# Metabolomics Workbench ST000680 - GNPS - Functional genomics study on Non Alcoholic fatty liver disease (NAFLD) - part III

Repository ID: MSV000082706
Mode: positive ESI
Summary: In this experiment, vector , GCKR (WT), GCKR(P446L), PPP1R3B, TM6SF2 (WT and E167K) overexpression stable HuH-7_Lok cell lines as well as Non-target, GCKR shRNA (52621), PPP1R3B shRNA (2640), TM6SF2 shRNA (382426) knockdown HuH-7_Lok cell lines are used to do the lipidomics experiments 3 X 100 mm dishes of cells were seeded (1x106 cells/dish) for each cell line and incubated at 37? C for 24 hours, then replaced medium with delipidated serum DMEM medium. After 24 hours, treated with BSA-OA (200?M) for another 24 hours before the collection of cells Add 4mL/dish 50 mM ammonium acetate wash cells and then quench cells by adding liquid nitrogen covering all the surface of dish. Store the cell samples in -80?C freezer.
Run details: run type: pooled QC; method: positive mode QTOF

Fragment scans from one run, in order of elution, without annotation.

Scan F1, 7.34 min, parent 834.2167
# m/e Intensity
834.2166 10000
775.5739 675
774.5709 763
651.5829 349
650.5869 900
503.0938 114
447.0947 222
445.1191 1514
429.0880 1219
371.0995 2913
355.0702 2435
341.0160 601
297.0826 253
281.0515 658
267.0007 288
223.0629 334
207.0305 116
184.0706 142

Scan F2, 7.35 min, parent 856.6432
# m/e Intensity
856.6398 10000
798.6323 5879
797.5645 144
796.6569 72
796.6233 183
791.5457 79
786.6176 63
761.5072 94
219.1745 145
184.0733 1416

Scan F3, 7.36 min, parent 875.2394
# m/e Intensity
875.2476 10000
872.8544 64
817.6660 65
817.6425 462
817.6188 144
816.6756 75
816.6362 889
816.5970 147
816.5284 62
815.6393 171
815.5809 62
788.6100 575
788.5822 64
601.5085 106
186.0809 82
185.0800 150
184.0737 1914
59.0627 550

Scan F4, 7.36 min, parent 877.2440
# m/e Intensity
877.2404 10000
834.6265 143
818.6512 106
818.6209 71
818.4876 71
795.6809 175
795.6064 140
789.6408 209
579.5276 169
577.5454 89
577.5101 426
262.0464 140
185.0751 168
184.0731 685
59.0640 599

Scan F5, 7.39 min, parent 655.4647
# m/e Intensity
655.4647 10000
638.3127 709
620.5280 1863

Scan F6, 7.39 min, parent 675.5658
# m/e Intensity
675.5692 10000
184.0682 179
59.0640 1306

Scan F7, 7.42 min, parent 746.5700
# m/e Intensity
605.5455 10000
603.6179 133
184.0722 1468

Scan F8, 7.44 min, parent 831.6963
# m/e Intensity
831.6934 10000
829.0199 104
813.6801 63
773.6496 3779
184.0730 2666

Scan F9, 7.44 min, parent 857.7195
# m/e Intensity
857.7250 1876
800.6021 132
799.6597 10000
798.6231 115
798.5407 148
797.6473 236
184.0723 1311

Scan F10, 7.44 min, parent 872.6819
# m/e Intensity
815.1241 109
814.6298 10000
813.5746 267
219.1725 124
184.0725 1158

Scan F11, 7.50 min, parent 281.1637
# m/e Intensity
281.1660 2269
248.9901 138
207.0906 2067
206.0872 697
205.0858 583
151.0278 10000
150.0265 8291
149.0230 6030
123.0363 444
122.0296 385
121.0317 361
121.0226 128
93.0366 196
65.0459 105

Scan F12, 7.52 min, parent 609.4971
# m/e Intensity
609.5027 9116
577.1114 623
574.5154 415
574.4860 2108
574.4734 692
497.2608 965
489.0558 574
415.0394 529
371.1000 333
355.0713 10000
339.2834 319
314.2725 767
311.2598 458
281.0482 774
281.0407 725
223.0565 517
221.0783 386
59.0627 1042
